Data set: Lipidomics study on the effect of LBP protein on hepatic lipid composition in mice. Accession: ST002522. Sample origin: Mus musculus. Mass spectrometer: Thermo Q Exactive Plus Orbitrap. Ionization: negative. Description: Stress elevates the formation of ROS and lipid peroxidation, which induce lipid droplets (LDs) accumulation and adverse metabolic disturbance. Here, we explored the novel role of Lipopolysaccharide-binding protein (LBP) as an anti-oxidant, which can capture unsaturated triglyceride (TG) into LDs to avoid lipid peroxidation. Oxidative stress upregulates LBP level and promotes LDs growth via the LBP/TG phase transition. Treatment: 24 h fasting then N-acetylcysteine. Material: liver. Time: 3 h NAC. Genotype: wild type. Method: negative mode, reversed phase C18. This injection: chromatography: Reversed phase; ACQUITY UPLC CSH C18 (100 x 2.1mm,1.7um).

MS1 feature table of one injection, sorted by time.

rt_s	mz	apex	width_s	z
2	656.715	1.3e5	5	-
2	511.793	1.1e5	4	1
2	673.705	6.2e4	3	1
2	241.946	1.5e5	8	-
2	252.916	1.2e5	6	-
2	348.859	1.1e5	6	-
2	266.968	9.5e4	4	-
3	225.897	5.9e5	7	1
3	239.949	4.6e5	8	-
19	219.845	6.4e4	13	-
21	215.868	3.0e5	7	-
21	217.865	1.9e5	10	-
21	229.920	1.2e5	8	-
21	207.836	9.7e4	10	-
21	205.839	8.8e4	10	-
21	231.917	8.2e4	7	-
33	213.918	7.0e4	30	-
37	242.906	3.8e5	29	-
37	303.898	1.7e5	27	1
39	215.845	2.8e5	30	-
39	228.853	1.3e5	29	-
39	802.561	8.8e4	15	1
39	216.846	7.2e4	29	-
40	301.955	6.2e4	25	-
41	216.853	1.5e5	29	-
41	287.903	1.1e5	30	1
41	243.906	7.9e4	29	-
41	301.775	6.3e4	22	-
43	243.913	1.3e5	29	-
43	301.784	1.1e5	23	-
44	200.851	8.8e5	25	-
44	201.850	3.1e5	25	-
44	202.857	2.9e5	29	1
44	415.881	2.1e5	22	1
44	256.906	1.8e5	27	-
44	222.840	1.4e5	26	-
44	385.886	1.2e5	23	1
44	260.898	1.1e5	26	-
44	517.801	6.4e4	16	1
46	201.858	1.1e6	29	1
46	259.901	3.9e5	27	1
46	326.888	1.5e5	23	1
46	358.826	1.3e5	23	1
46	283.781	1.0e5	22	-
46	274.896	8.2e4	27	-
46	244.848	6.3e4	27	1
47	299.776	5.8e5	23	1
47	340.940	5.2e5	23	1
47	300.784	3.5e5	23	-
47	312.836	1.8e5	22	1
47	401.881	1.2e5	22	1
47	297.782	1.0e5	23	-
48	243.953	8.8e4	30	-
51	356.913	7.1e4	23	-
54	234.820	6.3e5	4	-
54	443.823	2.7e5	5	-
54	236.817	2.3e5	4	-
54	219.832	2.0e5	5	-
54	445.820	1.9e5	4	-
54	277.875	1.4e5	5	-
54	235.820	1.4e5	4	-
54	293.870	1.3e5	29	-
54	221.829	7.3e4	4	-
55	207.836	6.2e5	5	-
55	225.798	5.7e5	4	1
55	205.839	5.5e5	5	-
55	212.910	3.7e5	35	-
55	221.842	2.6e5	4	-
55	492.110	2.6e5	7	-
55	285.856	1.3e5	4	-
55	215.868	1.0e5	4	-
56	530.130	7.6e5	5	-
56	441.034	4.8e5	5	-
56	628.177	3.4e5	4	-
56	539.139	1.6e5	5	-
58	311.009	8.9e5	5	-
58	321.044	7.2e5	6	-
58	549.167	6.7e5	9	1
58	248.957	6.2e5	5	-
58	404.104	5.6e5	6	-
58	231.931	5.3e5	6	-
58	541.157	5.2e5	5	-
58	327.023	4.9e5	10	-
58	429.126	4.8e5	7	-
58	666.319	4.7e5	3	-
58	424.032	4.2e5	7	-
58	452.119	3.7e5	7	-
58	408.083	3.4e5	5	-
58	206.972	3.3e5	5	-
58	254.981	3.1e5	5	-
58	441.091	3.1e5	5	-
58	252.949	3.0e5	5	-
58	234.956	3.0e5	6	-
58	451.120	2.7e5	7	-
58	418.001	2.5e5	5	-
58	503.162	2.1e5	6	-
58	276.987	1.8e5	6	-
58	273.000	1.7e5	6	-
58	482.101	1.5e5	6	-
58	308.992	1.1e5	5	-
58	247.118	9.3e4	20	-
58	386.131	7.8e4	9	-
59	265.019	9.3e5	5	-
59	276.041	8.2e5	5	-
59	229.108	7.8e5	7	-
59	431.111	7.4e5	6	-
59	286.060	6.7e5	7	-
59	247.040	5.7e5	6	-
59	397.116	5.6e5	6	-
59	404.966	5.5e5	5	-
59	406.963	5.0e5	5	-
59	221.066	4.8e5	9	-
59	496.274	3.9e5	7	1
59	302.066	3.8e5	6	-
59	401.050	3.7e5	7	-
59	249.022	3.0e5	7	-
59	510.253	2.5e5	7	-
59	275.054	2.5e5	5	-
59	237.091	2.4e5	5	-
59	282.084	2.4e5	7	-
59	244.059	2.3e5	7	-
59	209.066	2.2e5	7	-
59	208.064	2.2e5	6	-
59	392.088	2.1e5	5	-
59	231.081	1.9e5	5	-
59	639.299	1.8e5	6	-
59	430.115	1.8e5	5	-
59	335.061	1.7e5	9	-
59	320.008	1.7e5	6	-
59	255.088	1.4e5	5	-
59	301.218	1.4e5	9	-
59	506.275	1.4e5	5	-
59	249.062	1.3e5	6	-
59	253.965	1.3e5	6	-
59	227.092	1.3e5	10	-
59	216.007	1.1e5	10	-
59	534.110	1.1e5	6	-
59	225.076	8.0e4	9	-
60	298.023	9.5e5	6	-
60	455.102	8.4e5	7	1
60	345.097	8.4e5	6	-
60	334.082	8.2e5	5	-
60	493.142	6.4e5	6	1
60	218.103	6.1e5	6	-
60	225.061	4.6e5	10	-
60	323.060	4.4e5	6	-
60	384.054	3.7e5	5	-
60	582.273	3.3e5	7	-
60	440.163	3.1e5	5	-
60	292.140	2.9e5	9	-
60	248.114	2.9e5	7	-
60	220.101	2.4e5	6	-
60	257.077	2.4e5	5	-
60	380.065	2.3e5	7	-
60	301.226	2.2e5	7	-
60	474.147	2.0e5	5	-
60	408.131	1.9e5	5	-
60	278.125	1.6e5	6	-
60	208.984	1.5e5	5	-
60	263.077	1.3e5	10	-
60	296.114	1.3e5	14	-
60	257.139	1.2e5	10	-
60	295.052	1.2e5	5	-
60	453.213	1.2e5	9	-
60	209.081	8.8e4	20	-
61	325.041	7.9e5	6	-
61	337.095	6.7e5	6	-
61	311.050	6.5e5	7	-
61	262.130	6.3e5	7	-
61	278.093	6.3e5	7	-
61	362.120	5.3e5	4	-
61	286.978	4.5e5	9	-
61	313.997	4.4e5	5	-
61	341.014	4.3e5	8	-
61	219.013	4.0e5	7	-
61	299.098	3.7e5	10	-
61	688.285	2.7e5	4	-
61	339.110	2.0e5	6	-
61	202.108	2.0e5	6	-
61	552.164	1.8e5	5	-
61	253.093	1.7e5	10	-
61	227.140	1.6e5	9	-
61	294.084	1.5e5	7	-
61	207.968	1.4e5	12	-
61	203.018	1.4e5	6	-
61	241.108	1.3e5	13	-
61	214.048	1.0e5	5	-
61	421.137	8.8e4	10	-
62	328.107	1.1e6	7	-
62	283.061	1.0e6	8	1
62	269.045	9.5e5	8	1
62	344.135	9.1e5	7	-
62	312.095	8.7e5	10	1
62	253.050	7.8e5	7	-
62	333.094	6.3e5	5	-
62	416.142	4.7e5	10	-
62	313.108	3.8e5	8	-
62	438.171	3.7e5	8	-
62	266.089	3.6e5	10	-
62	471.076	3.6e5	10	-
